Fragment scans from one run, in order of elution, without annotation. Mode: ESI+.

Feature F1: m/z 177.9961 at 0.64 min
80.9481;463 82.9453;319 88.0217;84 91.0540;255 119.0492;1000 136.9967;66 155.0063;73 172.9520;114

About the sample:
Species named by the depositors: Coral
Instrument: Q Exactive
Data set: Coral Organelles
